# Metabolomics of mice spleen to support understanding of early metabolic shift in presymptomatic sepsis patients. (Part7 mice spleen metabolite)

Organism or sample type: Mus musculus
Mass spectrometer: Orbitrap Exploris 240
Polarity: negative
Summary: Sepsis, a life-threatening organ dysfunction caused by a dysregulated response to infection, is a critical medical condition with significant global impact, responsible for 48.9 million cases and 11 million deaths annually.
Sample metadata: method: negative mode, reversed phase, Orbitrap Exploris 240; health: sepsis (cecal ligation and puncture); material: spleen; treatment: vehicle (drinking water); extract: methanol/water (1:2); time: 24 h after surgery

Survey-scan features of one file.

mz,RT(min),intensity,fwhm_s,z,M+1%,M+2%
790.390,6.25,6.8e5,3,1,43,12
261.128,6.26,2.5e6,3,1,13,4
293.114,6.27,3.3e6,3,1,15,2
279.099,6.29,4.1e6,3,1,15,-
261.088,6.29,2.5e6,3,1,15,-
630.296,6.29,1.2e6,3,2,74,-
273.146,6.30,1.8e6,3,1,12,-
344.219,6.30,8.1e5,3,-,-,-
300.193,6.30,7.0e5,4,1,15,-
748.359,6.31,3.6e6,3,2,80,-
229.156,6.32,9.0e7,3,1,12,1
459.319,6.32,2.3e7,3,1,24,4
548.207,6.32,2.5e6,3,1,33,32
202.079,6.32,1.3e6,3,1,17,-
329.081,6.32,8.4e5,3,1,13,26
530.356,6.32,6.5e5,3,1,32,-
366.215,6.33,4.5e6,3,1,15,-
742.394,6.33,4.2e6,3,1,45,10
558.236,6.33,3.1e6,3,1,32,6
68.996,6.33,1.7e6,12,-,-,-
741.896,6.33,1.1e6,3,1,39,-
378.203,6.33,7.3e5,3,1,20,-
513.238,6.33,6.7e5,3,1,35,52
374.078,6.34,3.1e6,4,1,15,3
364.049,6.34,1.2e6,5,1,15,33
293.151,6.34,1.1e6,3,1,16,-
267.081,6.34,7.9e5,3,-,-,-
290.115,6.35,6.6e5,3,-,-,-
317.126,6.38,7.1e5,3,1,14,-
263.140,6.39,3.3e6,3,1,15,-
327.135,6.39,9.1e5,3,1,20,-
783.878,6.41,9.1e5,3,2,93,-
274.120,6.42,1.8e6,3,1,15,-
391.116,6.42,1.7e6,3,1,14,-
277.123,6.42,1.4e6,3,1,11,-
313.100,6.42,7.9e5,3,-,-,-
261.128,6.43,2.7e6,3,1,12,-
293.151,6.45,5.8e6,3,1,17,-
765.932,6.45,2.3e6,3,2,91,-
407.144,6.45,7.2e5,3,1,18,-
470.262,6.47,1.3e6,3,1,24,-
314.209,6.48,7.0e5,3,1,15,-
243.171,6.49,6.3e6,3,1,14,-
388.094,6.49,7.7e5,3,1,18,-
332.165,6.50,3.9e6,3,1,16,4
446.158,6.50,9.0e5,3,1,21,-
261.128,6.51,5.7e6,3,1,11,4
406.050,6.51,9.3e5,3,1,15,-
523.263,6.51,7.0e5,3,-,-,-
525.276,6.52,1.8e6,2,1,27,-
263.140,6.53,2.3e7,3,1,15,1
527.288,6.53,5.4e6,3,1,30,-
408.063,6.53,2.0e6,3,1,18,-
398.034,6.53,7.1e5,3,1,19,37
295.112,6.54,2.2e6,3,1,15,4
449.204,6.54,1.0e6,5,1,24,4
559.260,6.54,9.0e5,3,-,-,-
330.204,6.57,2.5e6,3,1,16,-
302.151,6.57,2.3e6,3,1,17,-
68.996,6.57,1.6e6,5,-,-,-
444.197,6.57,1.2e6,3,-,-,-
327.135,6.60,2.9e6,3,1,19,2
378.065,6.60,1.0e6,3,1,16,35
243.171,6.61,2.2e7,3,1,13,1
588.398,6.61,7.9e6,3,1,32,7
487.350,6.61,4.0e6,3,1,29,5
458.212,6.61,4.0e6,3,1,22,3
380.196,6.61,3.9e6,3,1,15,29
390.225,6.61,2.5e6,3,1,21,-
388.094,6.61,2.3e6,3,1,16,3
300.193,6.61,1.6e6,3,1,15,-
344.219,6.61,1.3e6,3,1,16,-
407.215,6.61,1.0e6,3,1,18,-
586.268,6.61,8.9e5,3,1,29,-
286.177,6.61,7.3e5,3,1,18,-
371.266,6.62,3.3e6,3,1,20,-
399.273,6.63,4.0e6,3,1,21,3
326.209,6.66,7.4e5,3,1,20,-
328.224,6.67,7.2e6,3,1,17,2
442.217,6.67,2.3e6,3,1,20,3
657.456,6.67,1.4e6,3,1,37,-
373.188,6.67,9.4e5,3,1,23,-
364.201,6.67,7.3e5,3,1,15,35
487.350,6.68,2.6e6,2,1,26,-
572.403,6.68,2.1e6,3,1,30,-
243.171,6.70,1.3e7,3,1,12,-
388.094,6.70,1.8e6,3,1,18,-
261.124,6.70,1.0e6,3,1,16,-
378.065,6.70,8.5e5,3,1,17,32
539.291,6.70,8.2e5,2,-,-,-
295.112,6.71,5.0e6,3,1,15,4
440.035,6.71,9.7e5,3,1,15,-
316.167,6.74,6.4e5,3,-,-,-
259.130,6.75,1.3e6,3,1,12,-
277.156,6.77,5.8e6,3,1,16,-
422.078,6.77,1.3e6,3,1,22,3
412.050,6.77,8.0e5,3,-,-,-
206.973,6.81,7.1e5,60,1,6,-
316.167,6.82,2.7e6,3,1,19,-
328.224,6.82,1.9e6,3,1,18,-
